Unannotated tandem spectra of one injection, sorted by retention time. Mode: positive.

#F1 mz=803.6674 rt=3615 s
MZ <- c(183.9616, 414.2960, 415.2761, 509.3077, 661.5959, 662.6067, 679.6944, 680.6329, 759.5770, 760.5609, 785.7642)
ab <- c(65, 13, 3, 5, 12, 11, 12, 8, 100, 87, 12)

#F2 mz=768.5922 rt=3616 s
MZ <- c(120.9662, 146.9819, 164.0085, 184.0736, 337.2744, 341.3053, 363.2896, 379.3212, 563.5407, 585.5234, 605.5513, 627.5309, 709.5151, 768.5884)
ab <- c(8, 38, 16, 100, 5, 9, 9, 28, 37, 19, 16, 26, 68, 8)

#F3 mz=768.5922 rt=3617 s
MZ <- c(183.9961, 378.2964, 379.4135, 390.3036, 406.3564, 432.3649, 627.6278, 708.7680, 709.6039, 725.6133, 750.6888)
ab <- c(5, 4, 6, 20, 8, 5, 63, 6, 100, 10, 6)

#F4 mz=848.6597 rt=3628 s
MZ <- c(184.0737, 848.6595)
ab <- c(17, 100)

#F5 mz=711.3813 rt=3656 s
MZ <- c(307.3538, 319.3528, 337.3544, 340.0083, 441.3315, 442.2798, 565.6014, 590.5782, 591.6407, 612.6606, 613.6369, 692.9205, 693.7467, 694.3943)
ab <- c(4, 25, 100, 25, 9, 7, 4, 27, 17, 28, 15, 6, 14, 52)

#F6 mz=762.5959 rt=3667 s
MZ <- c(183.9937, 185.0112, 322.3591, 577.5667)
ab <- c(100, 12, 9, 5)

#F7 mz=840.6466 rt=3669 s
MZ <- c(183.9488, 655.5750, 753.6710, 781.6339)
ab <- c(100, 56, 3, 12)

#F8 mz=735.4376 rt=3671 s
MZ <- c(184.0010, 322.0295, 361.3694, 378.6772, 379.4172, 589.6739, 592.8174, 593.6578, 594.6494, 611.6177, 637.6726, 717.1231, 718.3571)
ab <- c(38, 27, 33, 5, 100, 14, 5, 18, 15, 26, 3, 3, 41)

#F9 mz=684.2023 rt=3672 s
MZ <- c(149.0451, 207.0327, 221.0848, 225.0434, 239.0954, 266.9995, 281.0516, 285.0101, 299.0623, 341.0183, 355.0707, 359.0291, 400.9854, 429.0892)
ab <- c(27, 9, 45, 26, 13, 9, 18, 17, 12, 100, 67, 73, 16, 39)

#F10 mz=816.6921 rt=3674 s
MZ <- c(124.9999, 184.0737, 185.0771, 186.0779)
ab <- c(9, 100, 29, 18)

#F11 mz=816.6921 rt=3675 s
MZ <- c(184.0227, 185.0250, 186.0134, 631.7017, 757.7227, 773.6343, 798.8455)
ab <- c(100, 36, 23, 10, 7, 4, 26)

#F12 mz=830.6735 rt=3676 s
MZ <- c(183.9619, 185.0429, 385.2271, 446.3228, 631.5729, 645.6697, 667.7571, 668.7463, 689.6609, 707.7131, 771.5062, 787.6252, 812.6510, 830.6614)
ab <- c(37, 6, 20, 100, 10, 11, 9, 27, 13, 5, 9, 52, 25, 13)

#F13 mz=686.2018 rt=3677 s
MZ <- c(149.0450, 221.0846, 225.0435, 341.0178, 342.0184, 343.0157, 355.0705, 356.0710, 357.0680, 359.0290, 360.0292, 361.0265, 429.0894, 431.0883)
ab <- c(47, 63, 37, 90, 42, 100, 57, 32, 66, 69, 41, 69, 27, 45)

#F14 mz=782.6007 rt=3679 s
MZ <- c(361.2718, 362.2799, 363.2658, 390.2705, 392.2983, 393.3364, 420.3600, 421.3431, 422.3163, 599.5997, 641.5895, 723.5401, 763.6644, 764.6356)
ab <- c(14, 21, 9, 31, 4, 14, 70, 100, 49, 5, 38, 39, 11, 25)

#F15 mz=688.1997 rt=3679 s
MZ <- c(149.0449, 151.0416, 221.0844, 223.0808, 225.0439, 287.0071, 342.0183, 343.0157, 344.0154, 345.0143, 360.0291, 361.0262, 362.0277, 363.0244)
ab <- c(71, 34, 47, 36, 33, 34, 36, 100, 43, 39, 33, 80, 33, 33)

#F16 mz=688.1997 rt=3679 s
MZ <- c(343.0558, 344.0746, 345.0432, 355.0699, 356.0919, 357.0893, 358.0763, 359.0636, 429.1300, 430.1288, 431.1191, 432.1221, 433.1026, 671.6229)
ab <- c(14, 7, 6, 6, 6, 21, 10, 9, 14, 26, 100, 62, 89, 6)

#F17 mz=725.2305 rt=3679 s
MZ <- c(266.3300, 351.3114, 361.3973, 362.3781, 364.2946, 365.3666, 600.6982, 601.6898, 627.7342, 666.6406, 681.7257, 682.7357, 706.6662, 707.7248)
ab <- c(5, 4, 20, 13, 100, 33, 14, 14, 10, 25, 28, 15, 14, 21)

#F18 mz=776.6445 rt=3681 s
MZ <- c(184.0365, 185.0300, 186.0048, 652.7175)
ab <- c(100, 21, 6, 69)

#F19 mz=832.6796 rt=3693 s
MZ <- c(387.2912, 446.3578, 472.3857, 691.6304, 814.6906)
ab <- c(25, 100, 9, 4, 12)

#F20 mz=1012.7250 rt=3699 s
MZ <- c(850.6746, 851.6779, 1012.7283)
ab <- c(75, 24, 100)

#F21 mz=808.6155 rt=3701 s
MZ <- c(387.3174, 388.3306, 389.3407, 420.3517, 421.3722, 422.3744, 446.3741, 447.3748, 448.3697, 628.6846, 646.7073, 667.6682, 749.5953, 790.6870)
ab <- c(5, 9, 5, 17, 27, 13, 6, 11, 6, 6, 3, 100, 15, 7)

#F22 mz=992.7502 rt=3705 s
MZ <- c(389.1337, 649.7629, 650.9605, 668.9789, 752.6133, 796.7372, 809.6996, 810.7264, 933.6779, 934.8666, 956.8771, 957.9422, 975.2324, 975.9714)
ab <- c(17, 27, 17, 23, 18, 28, 19, 21, 71, 15, 15, 19, 100, 28)

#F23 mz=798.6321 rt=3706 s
MZ <- c(146.9821, 184.0736, 264.2690, 265.2724, 592.5756, 617.6068, 618.6115, 738.5502, 739.5534, 798.6334)
ab <- c(4, 100, 11, 9, 5, 5, 4, 19, 11, 6)

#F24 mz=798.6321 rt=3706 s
MZ <- c(183.9838, 616.7380, 617.6883, 618.6672, 619.6802, 634.7204, 635.6918, 636.6874, 737.7802, 738.6279, 739.5678, 754.6015)
ab <- c(17, 11, 55, 18, 6, 5, 24, 8, 11, 100, 32, 3)

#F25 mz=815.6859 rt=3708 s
MZ <- c(183.9957, 184.9620, 186.0522, 630.6644, 797.6823)
ab <- c(100, 25, 10, 5, 27)

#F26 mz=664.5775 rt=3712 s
MZ <- c(341.2833, 342.3273, 343.3042, 551.4092, 552.3633, 607.4072, 608.4512, 629.5999, 646.7266, 647.6138)
ab <- c(6, 11, 7, 3, 12, 12, 100, 8, 9, 31)

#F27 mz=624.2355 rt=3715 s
MZ <- c(147.0658, 149.0450, 167.0555, 207.0325, 209.0116, 221.0845, 225.0432, 239.0953, 281.0514, 295.1033, 299.0620, 341.0184, 355.0707, 369.1219)
ab <- c(11, 34, 5, 20, 4, 100, 54, 30, 28, 34, 21, 4, 8, 11)

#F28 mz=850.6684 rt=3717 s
MZ <- c(183.9789, 564.5347, 651.6190, 667.6950, 708.8564, 709.7018, 791.6771)
ab <- c(100, 3, 11, 6, 8, 73, 16)

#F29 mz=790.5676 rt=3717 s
MZ <- c(184.0058, 184.9859, 605.6382)
ab <- c(91, 14, 100)

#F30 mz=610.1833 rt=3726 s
MZ <- c(147.0657, 149.0450, 221.0845, 239.0953, 262.2531, 266.9993, 281.0515, 285.0099, 299.0620, 344.9767, 355.0703, 400.9849, 415.0374, 418.9956)
ab <- c(4, 13, 31, 9, 7, 10, 20, 20, 13, 3, 100, 13, 10, 4)

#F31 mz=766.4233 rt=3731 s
MZ <- c(183.9714, 406.3395, 414.2708, 428.3370, 625.6066, 641.7678, 643.6839, 668.5388, 707.5862, 723.6066, 748.7797)
ab <- c(12, 6, 3, 5, 21, 4, 5, 16, 56, 100, 3)

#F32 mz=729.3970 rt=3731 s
MZ <- c(309.2508, 340.2781, 342.1422, 343.1207, 351.3441, 352.4113, 353.4131, 390.4435, 391.4403, 393.4134, 642.3568, 669.4340, 711.5229, 712.3954)
ab <- c(9, 13, 20, 17, 33, 71, 66, 35, 13, 8, 8, 16, 48, 100)

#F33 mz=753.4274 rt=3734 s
MZ <- c(361.1993, 362.3995, 364.3759, 392.3657, 393.3463, 414.3910, 612.6771, 628.6898, 629.7318, 655.6308, 709.6272, 710.6260, 734.8057, 735.6686)
ab <- c(15, 18, 12, 69, 61, 13, 22, 100, 81, 20, 97, 65, 8, 26)

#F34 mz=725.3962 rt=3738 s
MZ <- c(333.3745, 340.0436, 351.3932, 706.5562, 708.2820)
ab <- c(26, 25, 100, 5, 55)

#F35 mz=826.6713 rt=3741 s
MZ <- c(183.9762, 627.5812, 683.6890, 684.7626, 685.6735, 826.6777)
ab <- c(19, 6, 5, 11, 100, 7)

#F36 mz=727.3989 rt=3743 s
MZ <- c(333.3792, 334.3452, 335.4125, 340.0320, 341.0695, 341.9998, 351.3434, 352.4016, 353.4315, 365.3598, 454.6747, 668.5560, 709.1819, 710.2596)
ab <- c(17, 7, 10, 16, 6, 22, 92, 49, 60, 4, 6, 12, 22, 100)

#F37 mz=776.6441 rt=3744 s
MZ <- c(183.9971, 184.9627, 185.9964, 652.6564)
ab <- c(100, 22, 7, 14)

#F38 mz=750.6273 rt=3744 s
MZ <- c(184.0735, 185.0770, 186.0778, 371.0471, 372.0501)
ab <- c(100, 25, 10, 25, 9)

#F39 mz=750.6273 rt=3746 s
MZ <- c(184.0092, 184.9794, 186.0110, 364.2713, 371.0568, 372.0558, 387.2802, 390.3457, 609.6766, 626.6369, 707.6915, 732.6645)
ab <- c(92, 26, 10, 17, 100, 40, 8, 10, 4, 16, 5, 4)

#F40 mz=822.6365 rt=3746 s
MZ <- c(120.9662, 125.0000, 146.9820, 164.0085, 184.0736, 262.2532, 617.5875, 639.5695, 659.5974, 681.5804, 763.5609)
ab <- c(5, 4, 25, 8, 100, 5, 15, 11, 9, 9, 25)

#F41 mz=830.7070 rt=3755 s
MZ <- c(183.9609, 414.4050, 446.4527, 519.3065, 631.6662, 645.6603, 667.8089, 668.7510, 689.6534, 707.7154, 732.7142, 771.6558, 787.6462, 812.8624)
ab <- c(13, 6, 4, 4, 6, 7, 4, 52, 16, 10, 3, 5, 100, 5)

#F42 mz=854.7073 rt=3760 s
MZ <- c(120.9661, 124.9993, 146.9822, 184.0734, 185.0775, 186.0775, 671.6133)
ab <- c(4, 5, 4, 100, 5, 5, 11)

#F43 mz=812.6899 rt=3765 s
MZ <- c(184.0736, 252.2690, 253.2724, 264.2689, 265.2722, 266.2750, 619.6229, 631.6224, 632.6262, 633.6384, 634.6418, 649.6328, 650.6373, 752.5964)
ab <- c(19, 17, 12, 100, 80, 13, 10, 41, 35, 11, 10, 12, 10, 10)

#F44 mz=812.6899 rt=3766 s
MZ <- c(264.2908, 619.7826, 630.8505, 631.8118, 632.7512, 633.7578, 634.7674, 648.8618, 649.7797, 650.7399, 752.7443, 753.7040)
ab <- c(3, 5, 20, 100, 53, 11, 6, 10, 45, 23, 10, 8)

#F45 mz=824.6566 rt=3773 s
MZ <- c(183.9406, 683.6074, 764.6385, 765.6163)
ab <- c(56, 100, 9, 29)

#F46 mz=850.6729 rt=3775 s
MZ <- c(184.0737, 850.6750)
ab <- c(12, 100)

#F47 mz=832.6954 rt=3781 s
MZ <- c(183.9875, 184.9973, 385.2703, 448.3820, 474.3802, 691.6907, 789.5956, 814.7064)
ab <- c(30, 5, 22, 100, 4, 3, 7, 24)

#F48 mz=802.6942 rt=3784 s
MZ <- c(184.0200, 185.0143, 661.7925, 759.6429, 783.8734, 784.8200, 802.6948)
ab <- c(100, 12, 4, 4, 4, 10, 35)

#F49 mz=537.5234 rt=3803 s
MZ <- c(99.1288, 113.0997, 123.1421, 127.0214, 137.0943, 141.0844, 155.0596, 169.1526, 183.1286, 239.2355, 263.2474, 281.2896, 297.2745, 519.9705)
ab <- c(10, 13, 9, 15, 5, 22, 25, 19, 12, 18, 40, 100, 47, 28)

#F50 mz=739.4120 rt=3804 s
MZ <- c(339.9733, 347.3561, 364.3443, 365.3876, 592.7331, 593.6761, 614.6638, 618.6577, 619.7147, 640.6558, 641.6246, 720.8466, 721.7309, 722.4219)
ab <- c(24, 34, 4, 100, 10, 5, 12, 14, 10, 11, 10, 5, 16, 35)

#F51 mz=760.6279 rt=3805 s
MZ <- c(184.0361, 281.0692, 364.3147, 365.3153, 366.3442, 392.3564, 393.3497, 394.3769, 420.4167, 421.4011, 422.4002, 505.1828, 619.7109, 742.7781)
ab <- c(33, 7, 10, 13, 5, 12, 16, 7, 14, 23, 13, 11, 100, 12)

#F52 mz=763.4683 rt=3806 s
MZ <- c(183.9712, 283.0817, 321.9705, 389.3996, 406.7577, 407.4255, 506.1412, 578.6397, 621.6705, 622.6682, 665.6915, 744.8576, 745.8636, 746.4799)
ab <- c(40, 4, 24, 45, 8, 100, 5, 5, 13, 9, 6, 6, 13, 27)

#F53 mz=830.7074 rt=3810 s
MZ <- c(164.0091, 184.0735, 185.0771, 266.2846, 284.2944, 632.6315, 650.6459, 689.5848, 787.5579)
ab <- c(5, 100, 6, 10, 13, 6, 87, 7, 7)

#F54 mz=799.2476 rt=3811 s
MZ <- c(183.9658, 184.9693, 421.3824, 618.6462, 657.6766, 658.7482, 738.0016, 738.6694, 739.5815, 740.6552, 755.6661, 780.6715, 781.6862)
ab <- c(100, 5, 3, 4, 14, 12, 4, 13, 92, 25, 6, 9, 10)

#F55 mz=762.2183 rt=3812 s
MZ <- c(183.9851, 185.0383, 281.0115, 282.0106, 283.0493, 284.0151, 431.1107, 432.1093, 433.1736, 505.1751, 506.1733, 507.1278, 620.6735, 621.6616)
ab <- c(60, 8, 20, 16, 23, 8, 16, 8, 10, 23, 19, 28, 100, 18)

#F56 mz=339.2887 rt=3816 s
MZ <- c(81.0265, 95.0137, 97.0413, 109.0256, 111.0147, 121.0533, 123.0651, 135.0182, 149.0457, 163.0676, 165.0960, 247.1837, 265.2050, 321.2313)
ab <- c(13, 21, 13, 17, 9, 18, 9, 23, 18, 12, 8, 53, 100, 9)

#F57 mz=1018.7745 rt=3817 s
MZ <- c(428.4383, 434.4952, 709.7466, 838.9205, 856.6837, 872.4852, 878.7359, 889.2156, 915.1139, 958.9568, 959.7791, 960.7502, 981.2291, 1000.8494)
ab <- c(16, 19, 12, 20, 89, 11, 16, 12, 10, 35, 13, 35, 18, 100)

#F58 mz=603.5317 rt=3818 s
MZ <- c(585.5547)
ab <- c(100)

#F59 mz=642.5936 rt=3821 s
MZ <- c(90.0375, 153.8623, 168.0666, 186.2401, 264.2679, 278.2847, 284.2943, 292.2987, 336.7355, 355.2874, 369.3031, 470.4833, 556.5359, 624.6193)
ab <- c(7, 7, 7, 7, 19, 16, 9, 14, 6, 7, 8, 11, 7, 100)

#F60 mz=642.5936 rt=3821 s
MZ <- c(264.1929, 339.3504, 340.2405, 341.3835, 342.3118, 343.3343, 369.2602, 383.3140, 397.4102, 537.5606, 606.6553, 607.6808, 624.7982, 625.5986)
ab <- c(6, 19, 30, 51, 38, 27, 8, 4, 4, 7, 7, 81, 99, 100)

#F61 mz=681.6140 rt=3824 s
MZ <- c(239.9610, 311.3141, 537.7372, 561.6042, 583.6660, 589.7195, 605.4893, 621.5368, 623.6461, 625.5303, 639.7090, 663.6835, 664.7134, 673.3386)
ab <- c(15, 12, 12, 16, 11, 10, 7, 9, 15, 32, 11, 100, 33, 13)

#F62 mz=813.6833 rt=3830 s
MZ <- c(184.0192, 207.9502, 475.4343, 476.4299, 628.6428, 650.8234, 672.7948, 689.7165, 715.6868, 726.6965, 753.6925, 754.6860, 795.7906)
ab <- c(100, 5, 3, 3, 23, 4, 6, 5, 15, 3, 38, 19, 24)

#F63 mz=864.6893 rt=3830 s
MZ <- c(124.9998, 146.9819, 184.0735, 484.3247, 659.5937, 680.6327, 681.6380, 702.6365, 864.6901)
ab <- c(1, 4, 22, 1, 1, 1, 5, 1, 100)

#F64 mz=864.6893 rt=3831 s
MZ <- c(183.9731, 681.6987, 723.7485, 804.7735, 805.6938)
ab <- c(7, 11, 6, 32, 100)

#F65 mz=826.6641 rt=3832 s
MZ <- c(183.9956, 627.6636, 643.8061, 644.7841, 645.7523, 646.7189, 648.7668, 663.7625, 664.7241, 685.6644, 725.6531, 766.6973, 767.6726, 783.6354)
ab <- c(100, 22, 4, 13, 33, 76, 7, 17, 34, 43, 5, 35, 97, 5)

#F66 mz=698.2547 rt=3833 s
MZ <- c(147.0657, 149.0449, 167.0555, 207.0325, 209.0117, 221.0845, 225.0431, 239.0952, 281.0513, 295.1031, 299.0618, 313.1143, 355.0699, 369.1220)
ab <- c(13, 42, 5, 20, 4, 100, 57, 30, 39, 33, 28, 3, 9, 14)

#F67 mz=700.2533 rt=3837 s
MZ <- c(147.0657, 149.0450, 207.0326, 221.0846, 222.0853, 223.0808, 225.0434, 227.0396, 239.0952, 281.0520, 283.0489, 295.1031, 299.0621, 301.0597)
ab <- c(16, 62, 21, 100, 27, 31, 65, 22, 30, 27, 15, 17, 21, 14)

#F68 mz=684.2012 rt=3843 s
MZ <- c(149.0449, 207.0326, 221.0845, 225.0431, 239.0953, 266.9991, 281.0513, 285.0096, 299.0620, 341.0177, 355.0702, 359.0287, 400.9846, 429.0884)
ab <- c(28, 10, 45, 29, 13, 10, 19, 18, 13, 100, 59, 72, 17, 29)

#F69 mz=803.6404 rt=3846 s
MZ <- c(184.0357, 661.9120, 662.7524)
ab <- c(22, 21, 100)

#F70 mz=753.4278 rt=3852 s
MZ <- c(340.0168, 361.4037, 379.3967, 734.9363, 736.3408)
ab <- c(25, 35, 100, 4, 43)

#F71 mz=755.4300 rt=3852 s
MZ <- c(340.0541, 340.9874, 342.0168, 361.3778, 362.4136, 363.3765, 379.3916, 381.4100, 695.5663, 737.7432, 738.5370)
ab <- c(16, 13, 19, 32, 21, 37, 100, 81, 4, 32, 95)

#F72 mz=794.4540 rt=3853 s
MZ <- c(183.9803, 427.3106, 611.6688, 614.6395, 653.6729, 669.8182, 670.6750, 734.7590, 735.5677, 751.6057, 776.7228)
ab <- c(22, 4, 3, 3, 14, 3, 11, 7, 100, 38, 3)

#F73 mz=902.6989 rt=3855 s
MZ <- c(183.9820, 592.6063, 760.7603, 761.8147, 842.0778, 842.7109, 843.7587, 858.7933, 883.8861, 884.9387)
ab <- c(100, 7, 3, 18, 4, 23, 13, 4, 3, 5)

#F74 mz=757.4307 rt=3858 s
MZ <- c(341.2693, 342.0906, 343.0605, 362.3706, 363.3659, 379.3109, 380.3836, 390.2476, 697.4684, 698.4582, 713.6754, 738.8428, 739.7827, 740.5172)
ab <- c(24, 21, 20, 29, 42, 63, 100, 15, 94, 53, 17, 20, 87, 100)

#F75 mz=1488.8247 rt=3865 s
MZ <- c(709.8511, 805.9193, 851.6753, 855.7793, 886.9666, 913.7194, 1100.9216, 1105.1912, 1207.6793, 1304.3632, 1429.5577, 1445.2203, 1470.8192, 1471.6526)
ab <- c(49, 38, 40, 56, 76, 31, 55, 61, 100, 63, 39, 43, 67, 51)

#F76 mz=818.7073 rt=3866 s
MZ <- c(124.9999, 184.0735, 185.0771, 186.0778)
ab <- c(3, 100, 28, 18)

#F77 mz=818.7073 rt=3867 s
MZ <- c(183.9717, 184.9763, 185.9610, 186.9880, 355.1314, 633.6186, 677.7734, 759.6219, 800.6836, 818.7056)
ab <- c(100, 38, 25, 3, 3, 54, 4, 14, 34, 18)

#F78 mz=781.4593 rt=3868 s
MZ <- c(392.3610, 420.4131, 421.4333, 639.7519, 640.7484, 655.7533, 656.7523, 657.7783, 683.7228, 721.5680, 722.5682, 737.6801, 738.6965, 763.7744)
ab <- c(14, 9, 10, 17, 100, 10, 56, 18, 23, 14, 14, 48, 31, 9)

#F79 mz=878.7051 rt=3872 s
MZ <- c(184.0738, 185.0774, 878.7070)
ab <- c(17, 1, 100)

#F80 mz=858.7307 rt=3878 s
MZ <- c(183.9633, 385.3932, 474.4155, 496.3850, 659.7125, 673.7102, 717.6904, 735.8016, 771.6767, 798.6805, 799.7504, 815.6189, 816.6801, 840.9418)
ab <- c(22, 5, 34, 8, 12, 17, 23, 7, 7, 7, 11, 100, 9, 41)

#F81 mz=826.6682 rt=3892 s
MZ <- c(183.9694, 504.3330, 627.5751, 685.5741, 725.7294, 766.6348, 767.6450, 783.6832)
ab <- c(89, 4, 24, 8, 3, 15, 100, 6)

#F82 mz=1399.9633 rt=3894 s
MZ <- c(573.6393, 575.1164, 577.5593, 796.7617, 797.9156, 822.4745, 823.5277, 825.7061, 848.6912, 850.6604, 851.5653, 878.7589, 904.9000, 1381.9108)
ab <- c(68, 36, 42, 39, 67, 37, 84, 100, 52, 75, 45, 48, 57, 63)

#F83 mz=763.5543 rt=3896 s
MZ <- c(184.0270, 185.0668, 186.0254, 407.4133, 577.6208, 578.6864, 617.7091, 622.7786, 639.7390, 664.6206, 665.5828, 744.9332, 745.7561, 746.5889)
ab <- c(100, 22, 4, 14, 3, 22, 11, 6, 21, 7, 6, 7, 10, 13)

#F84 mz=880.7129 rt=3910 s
MZ <- c(124.9998, 184.0736, 185.0771, 186.0778, 880.7209)
ab <- c(1, 30, 6, 2, 100)

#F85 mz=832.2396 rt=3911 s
MZ <- c(149.0449, 184.0735, 221.0844, 225.0431, 239.0950, 266.9987, 281.0513, 285.0097, 299.0619, 341.0178, 355.0702, 359.0289, 400.9846, 415.0368)
ab <- c(28, 25, 45, 16, 14, 9, 44, 19, 32, 25, 100, 17, 12, 23)

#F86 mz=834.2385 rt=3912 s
MZ <- c(149.0448, 184.0733, 221.0846, 225.0426, 281.0513, 282.0514, 283.0491, 285.0101, 299.0621, 341.0177, 355.0703, 356.0706, 357.0679, 417.0350)
ab <- c(43, 29, 65, 22, 60, 19, 20, 25, 37, 24, 100, 48, 64, 21)

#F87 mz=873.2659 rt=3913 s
MZ <- c(183.9812, 186.1339, 274.9854, 309.2948, 599.5297, 687.7152, 688.7286, 771.6748, 813.5906, 814.7211, 815.5001, 829.7811, 854.8831, 855.8035)
ab <- c(34, 7, 8, 8, 87, 34, 16, 8, 100, 39, 7, 12, 26, 19)

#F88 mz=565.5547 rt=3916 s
MZ <- c(113.0830, 127.0280, 141.0329, 155.0605, 169.0717, 183.1128, 197.0991, 211.1731, 239.2256, 253.1893, 281.2465, 291.2647, 297.3501, 309.2569)
ab <- c(14, 18, 16, 23, 29, 24, 24, 11, 17, 50, 13, 52, 46, 100)

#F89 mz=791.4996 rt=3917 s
MZ <- c(183.9846, 321.9221, 417.4506, 434.4034, 435.4389, 605.5949, 606.5956, 645.6677, 649.6122, 667.6520, 693.6147, 772.6418, 773.7069, 774.5364)
ab <- c(16, 21, 52, 4, 100, 13, 55, 6, 4, 10, 4, 3, 7, 20)

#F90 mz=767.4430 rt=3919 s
MZ <- c(339.9269, 375.3827, 393.4034, 620.6750, 626.5396, 642.6522, 643.7286, 646.8255, 668.6501, 669.5730, 707.5438, 708.5544, 749.9243, 750.5308)
ab <- c(25, 32, 100, 33, 20, 37, 13, 12, 10, 34, 37, 22, 34, 26)

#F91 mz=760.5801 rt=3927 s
MZ <- c(183.9715, 313.2263, 364.2221, 369.3447, 392.2809, 397.4610, 420.3357, 448.3522, 505.1326, 619.6573, 742.7271)
ab <- c(100, 6, 11, 11, 45, 4, 15, 38, 3, 11, 15)

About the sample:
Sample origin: Homo sapiens
MS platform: LTQ Orbitrap Velos
Preparation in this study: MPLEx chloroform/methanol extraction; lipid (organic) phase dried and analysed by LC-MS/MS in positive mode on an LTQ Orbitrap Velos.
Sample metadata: material: Calu-3 2B4 cells; method: lipidomics, positive mode; time: 0 hours; treatment: MERS-CoV delta16 mutant infection
Project: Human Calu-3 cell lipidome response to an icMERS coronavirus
